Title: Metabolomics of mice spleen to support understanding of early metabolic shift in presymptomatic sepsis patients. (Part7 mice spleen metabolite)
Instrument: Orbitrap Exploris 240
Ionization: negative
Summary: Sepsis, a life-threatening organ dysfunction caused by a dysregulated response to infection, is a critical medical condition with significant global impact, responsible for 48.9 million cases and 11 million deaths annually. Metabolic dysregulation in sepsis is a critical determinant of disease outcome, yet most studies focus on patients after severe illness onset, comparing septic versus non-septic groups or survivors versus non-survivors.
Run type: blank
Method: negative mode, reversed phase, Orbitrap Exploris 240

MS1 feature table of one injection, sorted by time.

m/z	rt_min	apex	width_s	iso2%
138.900	13.45	2.8e4	7	-
261.889	13.45	2.7e4	15	-
350.858	13.47	3.5e4	3	-
248.922	13.47	3.5e4	4	-
221.953	13.47	3.2e4	5	-
340.203	13.47	3.1e4	9	-
137.896	13.47	3.0e4	13	-
102.934	13.48	8.6e4	9	-
474.781	13.48	3.8e4	31	-
100.953	13.48	3.6e4	12	-
454.135	13.48	3.1e4	8	-
624.754	13.48	3.0e4	5	-
437.814	13.48	3.0e4	28	-
519.778	13.49	4.4e4	28	-
202.929	13.49	3.2e4	7	-
193.997	13.49	2.9e4	11	-
189.940	13.49	2.9e4	17	-
152.978	13.49	2.9e4	5	-
363.882	13.49	2.6e4	5	-
619.767	13.50	4.8e4	57	-
250.884	13.50	4.1e4	87	-
199.887	13.50	4.0e4	33	-
125.870	13.50	3.1e4	5	-
262.888	13.50	2.9e4	9	-
538.825	13.50	2.7e4	3	-
481.793	13.50	2.6e4	4	-
290.890	13.51	4.3e4	17	-
667.704	13.51	3.9e4	6	-
147.939	13.51	2.8e4	20	-
488.808	13.51	2.4e4	6	-
309.857	13.52	4.0e4	39	-
482.811	13.52	2.8e4	9	-
536.212	13.52	2.6e4	9	-
539.825	13.53	3.0e4	5	-
166.920	13.53	2.8e4	10	-
527.808	13.53	2.7e4	7	-
320.833	13.54	3.4e4	24	-
679.705	13.54	3.4e4	26	-
327.906	13.54	3.1e4	9	-
466.796	13.54	3.1e4	15	-
